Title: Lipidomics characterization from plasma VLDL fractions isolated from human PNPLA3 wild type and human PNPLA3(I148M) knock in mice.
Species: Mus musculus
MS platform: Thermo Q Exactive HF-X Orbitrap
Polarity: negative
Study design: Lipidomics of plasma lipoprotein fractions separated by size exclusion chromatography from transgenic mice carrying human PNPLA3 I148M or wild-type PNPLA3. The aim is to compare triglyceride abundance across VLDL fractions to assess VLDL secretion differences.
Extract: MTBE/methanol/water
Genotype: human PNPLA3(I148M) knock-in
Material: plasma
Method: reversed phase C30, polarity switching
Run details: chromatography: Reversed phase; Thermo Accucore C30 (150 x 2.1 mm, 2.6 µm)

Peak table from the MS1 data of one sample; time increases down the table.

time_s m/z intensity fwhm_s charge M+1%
789 1001.568 1.4e5 11 - -
789 793.630 1.3e5 6 - -
789 688.958 1.3e5 15 - -
789 552.943 1.3e5 15 - -
789 492.856 1.1e5 14 - -
789 287.099 1.1e5 34 - -
789 455.412 9.8e4 50 - -
789 588.836 9.4e4 10 - -
789 610.843 9.3e4 22 - -
789 472.911 9.0e4 12 - -
789 522.911 8.1e4 14 - -
789 642.807 8.1e4 23 - -
789 413.091 8.0e4 37 - -
789 794.953 7.4e4 10 - -
789 548.883 6.4e4 9 - -
789 554.939 6.0e4 10 - -
790 244.055 1.9e5 35 - -
790 787.577 1.8e5 12 1 55
790 608.847 1.8e5 28 - -
790 253.145 1.2e5 19 - -
790 472.936 1.2e5 18 - -
790 456.898 1.1e5 14 - -
790 534.932 1.0e5 15 - -
790 372.127 9.9e4 38 - -
790 701.585 9.8e4 38 - -
790 399.150 8.5e4 10 - -
790 499.436 8.4e4 11 - -
790 506.873 8.4e4 21 3 117
790 532.932 8.2e4 11 - -
790 795.593 8.2e4 11 - -
790 572.822 7.3e4 8 - -
790 555.498 5.8e4 8 - -
791 484.955 1.3e5 18 - -
791 864.587 1.3e5 8 - -
791 562.875 1.2e5 22 - -
791 218.078 1.1e5 8 - -
791 527.467 9.7e4 13 - -
791 556.871 9.0e4 9 - -
791 948.604 8.3e4 7 - -
791 772.959 8.1e4 15 - -
791 383.119 7.8e4 10 - -
791 590.898 7.8e4 39 - -
791 486.952 7.6e4 17 - -
791 357.153 7.5e4 8 - -
791 299.919 7.0e4 30 - -
791 356.982 5.8e4 13 - -
791 504.878 5.7e4 12 - -
792 536.930 1.7e5 22 - -
792 770.962 1.2e5 26 - -
792 458.895 9.3e4 10 - -
792 245.989 8.4e4 48 - -
792 329.158 7.5e4 9 - -
792 777.634 7.0e4 15 - -
793 550.945 1.3e5 43 - -
793 457.167 1.1e5 11 - -
793 290.120 1.0e5 27 - -
793 315.082 9.0e4 31 - -
793 287.070 8.6e4 44 - -
793 542.855 8.4e4 12 - -
793 540.924 9.1e4 17 - -
793 427.157 8.3e4 22 - -
793 1002.572 7.4e4 11 - -
793 359.071 4.8e4 9 - -
794 248.937 1.8e5 19 - -
794 212.979 1.7e5 20 - -
794 624.860 1.1e5 43 - -
794 304.914 8.8e4 20 - -
794 231.110 7.6e4 18 - -
795 236.930 1.3e5 27 - -
795 303.914 1.1e5 26 - -
795 285.909 1.0e5 19 - -
795 411.385 9.0e4 56 - -
795 362.876 8.7e4 34 - -
795 798.565 7.5e4 5 - -
795 358.086 7.5e4 7 - -
796 278.111 7.1e4 33 - -
796 638.814 6.3e4 14 - -
797 249.964 1.1e5 5 - -
797 414.125 1.0e5 25 - -
797 314.909 8.9e4 9 - -
797 342.054 6.6e4 9 - -
797 301.076 6.3e4 12 - -
797 311.048 4.8e4 5 - -
798 325.184 8.2e4 32 - -
799 249.120 7.8e4 4 - -
799 658.820 7.3e4 11 - -
800 481.464 8.9e4 9 - -
800 331.113 6.5e4 5 - -
800 346.998 6.4e4 9 - -
801 735.583 1.0e5 56 - -
801 301.528 5.5e4 9 - -
802 756.947 8.5e4 15 - -
802 602.854 8.3e4 23 - -
802 467.447 8.5e4 14 - -
802 371.901 7.7e4 7 - -
803 249.964 1.3e5 7 - -
803 719.588 9.2e4 21 - -
803 344.091 6.6e4 4 - -
805 249.119 7.8e4 5 - -
805 762.603 5.8e4 17 - -
